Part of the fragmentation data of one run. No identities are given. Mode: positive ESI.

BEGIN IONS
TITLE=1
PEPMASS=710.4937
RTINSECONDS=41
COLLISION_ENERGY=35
89.0599 999
133.0863 817
380.7278 525
402.8054 503
260.7629 500
196.8589 485
316.2311 439
191.0998 431
198.7730 428
107.8874 404
END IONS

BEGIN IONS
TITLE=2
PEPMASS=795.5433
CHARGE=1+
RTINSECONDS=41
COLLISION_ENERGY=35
227.2008 999
596.0571 839
768.1772 799
196.1750 672
END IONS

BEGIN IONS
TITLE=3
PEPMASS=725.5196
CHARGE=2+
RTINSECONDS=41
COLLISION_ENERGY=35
173.4608 999
133.0855 279
177.1120 123
727.0267 86
536.4519 70
818.0157 67
221.1373 63
762.4288 62
533.6866 61
292.8031 54
167.9256 54
594.6851 54
221.6404 53
177.6690 49
END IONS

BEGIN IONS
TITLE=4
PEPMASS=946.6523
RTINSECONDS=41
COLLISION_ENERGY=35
133.0857 999
264.2008 849
215.8332 793
389.0024 790
466.2063 788
161.1206 658
117.9070 656
143.1744 611
112.1061 538
END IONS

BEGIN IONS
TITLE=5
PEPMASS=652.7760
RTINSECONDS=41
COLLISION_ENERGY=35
133.0855 999
89.0595 835
177.1120 704
243.7622 688
397.3303 678
565.0663 660
521.9249 656
164.9203 642
224.9248 632
99.8583 594
120.0930 590
302.9214 586
599.9915 577
399.7520 569
END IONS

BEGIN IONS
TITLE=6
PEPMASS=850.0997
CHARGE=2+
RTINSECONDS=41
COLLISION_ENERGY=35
147.3558 999
173.4562 944
173.4657 870
147.3666 536
147.3757 448
1654.1367 435
147.3461 387
147.3376 322
737.7994 318
1113.2518 312
375.5503 306
1120.3274 301
305.9732 298
737.8842 286
END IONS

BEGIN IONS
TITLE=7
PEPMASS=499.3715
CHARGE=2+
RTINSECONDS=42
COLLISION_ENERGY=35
173.4637 999
226.9507 246
133.0854 238
173.4546 234
164.9198 200
362.8652 185
361.0970 176
217.0565 166
642.6673 165
437.6046 160
473.8218 156
216.8633 143
144.3784 138
158.6643 133
END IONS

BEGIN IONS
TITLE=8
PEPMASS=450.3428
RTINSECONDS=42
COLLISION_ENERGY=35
164.9201 999
283.2622 840
74.0962 676
444.9854 641
89.0596 597
399.6571 552
392.9413 540
234.8638 539
171.7881 534
END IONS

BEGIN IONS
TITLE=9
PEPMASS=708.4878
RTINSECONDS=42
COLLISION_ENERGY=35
708.4971 999
439.2064 816
495.2694 711
383.1436 498
663.4585 494
327.0802 384
607.3944 311
551.3315 287
89.0599 245
133.0862 194
691.4689 171
647.7748 145
227.2016 132
676.0754 129
END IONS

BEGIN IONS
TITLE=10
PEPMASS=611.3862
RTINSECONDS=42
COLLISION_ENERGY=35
360.7172 999
476.7525 820
199.1313 783
443.4989 771
114.8421 738
149.0755 726
END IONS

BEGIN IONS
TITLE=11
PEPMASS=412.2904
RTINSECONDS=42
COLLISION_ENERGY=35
173.4613 999
87.0438 397
147.3631 353
147.3535 297
147.3440 208
147.3723 170
147.3335 140
147.3817 133
210.3706 124
184.3913 122
147.3906 121
147.3163 115
64.4394 110
187.8831 109
END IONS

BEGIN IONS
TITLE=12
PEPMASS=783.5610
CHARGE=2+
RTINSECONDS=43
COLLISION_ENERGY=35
173.4597 999
1427.8666 97
600.7271 95
1146.5699 87
706.9411 83
881.8461 80
897.3140 78
558.0355 75
448.9232 72
266.7567 70
199.9555 67
195.6187 60
169.7857 58
151.8044 55
END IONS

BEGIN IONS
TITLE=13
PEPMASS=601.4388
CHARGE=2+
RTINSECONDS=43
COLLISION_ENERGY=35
173.4580 999
133.0854 624
585.4465 233
1056.3181 226
626.1790 191
440.3084 182
177.1117 182
1033.8676 178
173.4671 177
497.1372 175
826.6393 174
646.7723 173
371.2282 168
134.0890 164
END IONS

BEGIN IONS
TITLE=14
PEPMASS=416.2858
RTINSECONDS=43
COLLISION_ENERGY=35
164.9200 999
371.2287 829
141.0533 722
89.0591 690
157.8523 674
125.9453 644
209.8191 640
76.0238 637
149.8082 628
172.0273 611
END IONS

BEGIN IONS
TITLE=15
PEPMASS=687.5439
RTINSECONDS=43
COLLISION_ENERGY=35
89.0593 999
687.5418 886
133.0857 573
427.7621 358
179.9469 351
373.8998 344
161.0697 342
87.0437 340
139.9221 300
82.9975 299
124.1195 298
END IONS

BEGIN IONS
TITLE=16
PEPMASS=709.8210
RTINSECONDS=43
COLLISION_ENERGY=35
89.0601 999
133.0865 631
608.3989 478
664.4600 435
440.2095 360
180.1452 356
115.9418 355
148.8960 352
110.0438 348
342.9346 330
89.0484 327
251.1020 327
617.8392 322
489.8392 322
END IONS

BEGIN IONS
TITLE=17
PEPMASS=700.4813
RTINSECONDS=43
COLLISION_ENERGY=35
89.0600 999
133.0862 420
395.9209 245
86.0744 242
691.5590 238
583.2742 237
683.5343 232
482.1713 228
459.5079 226
667.4233 214
664.2850 214
153.9939 211
646.6505 207
565.9230 206
END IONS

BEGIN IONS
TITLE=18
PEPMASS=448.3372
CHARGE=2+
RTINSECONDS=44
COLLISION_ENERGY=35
173.4636 999
147.3611 501
164.9201 403
147.3520 320
133.0856 314
147.3708 237
173.4546 233
364.0768 213
147.3806 212
306.8512 207
867.3702 186
417.4246 176
481.5135 167
147.3415 165
END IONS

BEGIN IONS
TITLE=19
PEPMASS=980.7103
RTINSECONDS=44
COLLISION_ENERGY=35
364.3596 999
481.9185 905
648.1608 895
316.9237 858
287.8857 830
264.7129 777
228.7602 767
257.0788 734
147.1068 640
176.8290 639
112.8636 539
102.9941 462
104.0048 453
97.0999 437
END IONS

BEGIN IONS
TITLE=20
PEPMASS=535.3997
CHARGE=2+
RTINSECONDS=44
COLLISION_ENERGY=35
173.4595 999
133.0854 310
537.3412 145
177.1120 141
578.5243 127
529.7115 123
460.2658 120
458.5425 119
981.3664 118
191.2466 111
448.7610 109
334.6238 108
395.4570 107
510.1510 105
END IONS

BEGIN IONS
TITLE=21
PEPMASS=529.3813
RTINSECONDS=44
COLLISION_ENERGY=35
89.0595 999
133.0856 725
177.1117 647
272.2404 471
384.3092 464
186.1464 441
386.8536 413
END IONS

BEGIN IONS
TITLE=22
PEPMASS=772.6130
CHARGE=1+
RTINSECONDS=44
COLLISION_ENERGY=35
89.0594 999
133.0856 939
443.2833 672
686.4208 671
530.7695 607
595.3177 553
337.1814 501
177.8877 476
207.9972 472
174.0512 440
178.9418 427
96.8610 263
END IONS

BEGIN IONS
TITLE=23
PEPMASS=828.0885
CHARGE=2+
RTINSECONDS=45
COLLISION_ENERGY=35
173.4611 999
1610.0975 107
828.0956 79
809.0718 74
1076.8026 74
749.3076 70
334.8005 61
163.2560 59
268.6451 55
END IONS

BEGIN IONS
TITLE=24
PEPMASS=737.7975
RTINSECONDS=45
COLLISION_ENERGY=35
583.4309 999
695.5001 893
702.5040 816
341.9985 767
562.0433 767
703.8054 749
305.0588 720
228.9943 714
191.9901 704
124.0141 581
END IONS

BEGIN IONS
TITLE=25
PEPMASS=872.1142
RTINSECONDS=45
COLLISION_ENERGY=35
637.5295 999
564.3326 949
216.2064 866
100.0360 521
103.9565 514
END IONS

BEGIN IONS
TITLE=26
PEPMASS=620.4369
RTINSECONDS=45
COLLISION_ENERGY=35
620.4403 999
277.2158 444
89.0594 427
603.4095 356
133.0856 340
164.9199 224
233.1897 220
121.0645 167
532.2206 162
235.2379 157
204.8434 149
513.6627 148
121.9893 148
451.2975 145
END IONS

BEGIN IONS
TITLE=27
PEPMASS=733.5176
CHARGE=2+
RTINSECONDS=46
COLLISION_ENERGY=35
173.4609 999
133.0853 202
735.5466 162
399.4262 111
201.5791 103
685.9609 102
501.7015 99
173.0336 83
152.2278 81
129.3328 74
END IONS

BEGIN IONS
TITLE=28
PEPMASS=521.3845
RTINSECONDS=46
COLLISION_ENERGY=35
89.0593 999
133.0858 751
412.0695 458
297.0060 441
295.9326 391
108.0466 380
END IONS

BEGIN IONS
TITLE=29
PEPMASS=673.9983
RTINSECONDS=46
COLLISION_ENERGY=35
89.0594 999
133.0855 908
460.2838 574
177.1118 340
87.0439 324
414.9461 311
616.0717 294
149.0804 290
297.1637 278
359.1389 271
92.9327 262
221.9842 252
END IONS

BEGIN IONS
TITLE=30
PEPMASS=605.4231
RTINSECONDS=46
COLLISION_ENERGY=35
605.4216 999
344.2158 115
455.0724 102
469.5516 97
438.7545 93
151.9351 92
320.3891 91
END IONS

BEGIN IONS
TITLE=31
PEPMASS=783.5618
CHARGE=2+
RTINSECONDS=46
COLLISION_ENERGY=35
173.4604 999
1522.0428 107
723.3998 79
358.9674 78
409.9185 77
796.7396 74
585.8094 74
1503.9784 73
306.9797 72
815.5232 71
1299.7582 68
133.0853 68
171.8268 68
361.0494 66
END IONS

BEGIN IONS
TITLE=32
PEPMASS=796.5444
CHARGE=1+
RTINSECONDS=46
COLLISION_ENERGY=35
796.5421 999
443.9995 250
227.1998 249
534.1615 244
420.7403 232
431.2601 232
268.8744 225
217.1333 223
149.1484 222
236.9689 216
260.0723 199
155.8510 185
89.0593 160
110.9613 150
END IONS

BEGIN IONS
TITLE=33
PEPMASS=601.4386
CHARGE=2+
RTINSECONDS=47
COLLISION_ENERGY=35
173.4654 999
173.4557 913
133.0854 833
134.0888 287
177.1115 247
417.2584 214
683.5728 207
347.0155 204
766.6026 203
262.5454 203
815.3467 199
435.8396 195
640.9141 189
660.7630 183
END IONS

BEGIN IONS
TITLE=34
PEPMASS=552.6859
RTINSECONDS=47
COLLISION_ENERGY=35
89.0594 999
133.0850 671
133.9767 389
157.8371 355
102.1181 353
340.8535 349
265.9009 325
END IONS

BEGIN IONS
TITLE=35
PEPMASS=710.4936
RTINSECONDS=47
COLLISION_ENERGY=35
89.0601 999
133.0862 444
590.7209 358
280.7022 348
123.8964 342
555.2612 319
161.1467 264
89.0573 257
END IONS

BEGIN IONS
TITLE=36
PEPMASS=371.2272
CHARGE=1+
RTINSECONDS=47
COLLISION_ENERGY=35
129.0541 999
111.0439 898
268.2629 688
71.0853 680
164.9202 605
245.8767 604
270.1985 603
147.0646 594
189.7860 553
65.0157 525
211.1537 507
73.8796 462
END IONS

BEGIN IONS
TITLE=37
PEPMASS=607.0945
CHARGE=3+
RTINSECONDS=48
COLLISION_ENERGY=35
173.4602 999
1169.8467 201
507.7147 136
755.6854 128
1601.6244 128
591.3562 124
498.0743 114
399.0305 112
307.9524 101
342.3178 100
204.8293 82
155.6107 79
END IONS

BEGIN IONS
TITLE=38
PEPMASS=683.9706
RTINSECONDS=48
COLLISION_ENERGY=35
89.0593 999
133.0853 578
429.0870 553
422.0625 544
409.1732 533
192.1276 513
94.1007 456
167.8078 455
292.8488 420
END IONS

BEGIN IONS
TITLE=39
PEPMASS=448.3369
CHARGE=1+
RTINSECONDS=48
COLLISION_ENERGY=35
164.9200 999
89.0594 895
133.0857 435
258.0004 407
306.8501 395
247.0640 349
202.9229 344
143.8398 299
END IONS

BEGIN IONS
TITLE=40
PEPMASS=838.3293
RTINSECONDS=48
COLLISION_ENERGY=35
528.4851 999
562.8781 885
255.9068 857
252.7795 802
357.4344 790
351.2231 766
349.7569 747
163.8351 632
101.9484 535
118.9202 500
END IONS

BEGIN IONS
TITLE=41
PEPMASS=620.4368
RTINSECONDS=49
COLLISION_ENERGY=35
620.4396 999
133.0857 424
603.4104 312
89.0594 227
455.8602 209
277.2150 202
174.0025 198
455.3011 194
129.9020 192
391.4564 179
537.5508 172
END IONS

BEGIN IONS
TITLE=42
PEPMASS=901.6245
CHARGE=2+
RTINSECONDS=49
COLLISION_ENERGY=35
173.4574 999
147.3603 554
173.4667 400
147.3708 284
147.3804 265
1272.4872 237
147.3320 236
592.6160 235
147.3510 234
1528.1038 230
1032.2278 227
1357.3346 224
603.5344 219
147.3396 218
END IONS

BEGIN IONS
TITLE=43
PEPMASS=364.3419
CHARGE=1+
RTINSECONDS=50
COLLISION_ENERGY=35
306.8505 999
164.9202 729
91.9553 350
164.9299 347
258.9497 313
93.0664 288
65.8890 287
73.0281 267
END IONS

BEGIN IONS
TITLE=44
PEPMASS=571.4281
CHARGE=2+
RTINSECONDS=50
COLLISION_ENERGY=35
173.4624 999
133.0855 422
232.9077 137
371.2266 111
555.4351 108
164.9205 107
573.4346 106
372.2303 98
942.9942 97
177.1118 89
230.7561 82
284.5734 81
286.9798 80
314.4300 80
END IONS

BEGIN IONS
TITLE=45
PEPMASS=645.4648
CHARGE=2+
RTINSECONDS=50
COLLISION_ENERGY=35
133.0855 999
173.4654 819
173.4558 691
147.3635 665
629.4708 378
177.1118 369
147.3540 358
461.2845 355
306.8513 306
273.7695 278
221.1373 258
411.8441 242
502.2277 229
442.5120 228
END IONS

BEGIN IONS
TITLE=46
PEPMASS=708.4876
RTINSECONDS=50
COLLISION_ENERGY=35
708.4966 999
663.4567 913
495.2688 742
551.3309 513
439.2059 501
607.3937 475
89.0598 385
691.4654 371
383.1420 315
227.2007 259
300.8969 244
121.0657 232
92.0757 210
233.1902 209
END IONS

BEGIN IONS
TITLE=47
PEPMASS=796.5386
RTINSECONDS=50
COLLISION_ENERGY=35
796.5422 999
227.2006 306
646.7416 241
215.2425 228
281.9678 190
145.1019 171
135.8589 146
109.9809 127
92.8894 92
END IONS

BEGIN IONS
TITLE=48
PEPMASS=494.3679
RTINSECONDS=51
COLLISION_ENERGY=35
164.9200 999
283.2639 422
202.8614 390
194.0887 365
180.9056 364
208.1035 345
107.9315 344
114.9656 337
END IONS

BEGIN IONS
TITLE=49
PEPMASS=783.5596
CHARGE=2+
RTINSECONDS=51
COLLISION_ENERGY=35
173.4598 999
173.4697 144
1522.0468 130
1521.0471 107
1236.0253 105
1455.5532 90
714.6323 85
302.1055 84
539.4088 83
1074.1803 82
722.9926 82
226.0582 81
1358.9265 79
776.3364 78
END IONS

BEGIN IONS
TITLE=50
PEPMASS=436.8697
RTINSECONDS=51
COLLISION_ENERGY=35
164.9201 999
232.9074 407
89.0594 307
195.1224 299
368.8229 231
269.1579 231
367.7042 211
149.0226 197
309.9767 193
300.8948 188
297.2505 176
98.0454 174
322.3339 174
146.1909 172
END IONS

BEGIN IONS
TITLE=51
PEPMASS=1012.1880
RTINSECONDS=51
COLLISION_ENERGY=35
456.1814 999
221.1389 960
520.2893 914
259.8143 838
405.4542 830
255.7482 743
END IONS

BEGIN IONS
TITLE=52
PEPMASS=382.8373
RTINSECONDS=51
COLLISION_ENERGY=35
164.9201 999
349.9778 117
115.0750 113
213.1738 109
378.3667 107
334.2646 106
242.2589 105
280.0768 98
END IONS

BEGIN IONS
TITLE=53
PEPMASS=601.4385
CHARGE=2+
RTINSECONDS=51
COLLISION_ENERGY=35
173.4602 999
133.0856 383
585.4440 154
723.9218 122
495.1117 109
417.2595 109
567.7113 107
415.2801 107
177.1118 106
219.3621 102
672.2496 99
507.4159 97
158.0260 96
354.0340 90
END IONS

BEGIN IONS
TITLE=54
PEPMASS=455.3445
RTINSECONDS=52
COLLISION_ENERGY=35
173.4615 999
147.3587 460
147.3682 218
147.3776 194
147.3482 170
147.3874 160
147.3387 148
87.2262 140
89.0594 136
93.2934 132
74.6516 115
134.3381 114
84.8371 114
317.6207 111
END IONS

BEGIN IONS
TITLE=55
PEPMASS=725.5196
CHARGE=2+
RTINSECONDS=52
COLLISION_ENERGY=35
173.4649 999
173.4555 690
133.0855 595
177.1117 389
341.3417 134
410.8727 129
623.6416 126
198.6108 122
273.3554 120
216.5037 117
142.2379 95
124.0047 90
128.3902 85
135.8178 83
END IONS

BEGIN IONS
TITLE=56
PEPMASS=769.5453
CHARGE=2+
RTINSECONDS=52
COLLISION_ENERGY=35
173.4582 999
133.0855 607
177.1118 245
199.1252 184
221.1376 166
173.4677 156
1168.8474 141
406.2877 101
1243.1093 98
635.3945 96
317.0114 95
1169.8401 90
535.2128 87
192.8219 84
END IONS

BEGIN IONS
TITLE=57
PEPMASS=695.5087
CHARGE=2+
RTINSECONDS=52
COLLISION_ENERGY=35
173.4568 999
173.4662 510
1344.9377 286
133.0854 244
1345.9452 162
1023.6030 143
403.0927 129
360.7105 121
736.6039 121
199.5834 116
836.9523 114
217.8754 108
148.1315 94
204.5399 93
END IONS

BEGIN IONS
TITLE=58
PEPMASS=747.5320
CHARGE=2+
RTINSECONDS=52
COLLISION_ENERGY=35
173.4643 999
173.4547 449
133.0855 305
177.1118 201
1143.8401 153
1099.6851 153
255.9492 135
471.5753 131
254.5767 129
227.7910 127
338.3571 127
356.4319 125
151.3308 110
141.8257 107
END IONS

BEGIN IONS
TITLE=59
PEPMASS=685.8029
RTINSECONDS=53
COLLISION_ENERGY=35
89.0593 999
133.0853 710
373.3893 569
525.7175 559
639.5529 518
597.3342 481
193.1366 471
356.8515 464
261.9507 448
END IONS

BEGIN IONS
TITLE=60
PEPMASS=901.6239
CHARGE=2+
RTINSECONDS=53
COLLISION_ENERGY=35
173.4651 999
147.3577 809
173.4554 711
603.5312 625
147.3684 461
147.3481 377
147.3394 342
666.9774 317
722.9089 308
458.7234 285
652.4335 269
587.3104 261
716.0837 259
970.8358 259
END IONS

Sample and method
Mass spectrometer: Obitrap ID-X Tribrid
Method: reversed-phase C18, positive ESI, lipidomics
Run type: pooled QC
Sample: material: Bone
Data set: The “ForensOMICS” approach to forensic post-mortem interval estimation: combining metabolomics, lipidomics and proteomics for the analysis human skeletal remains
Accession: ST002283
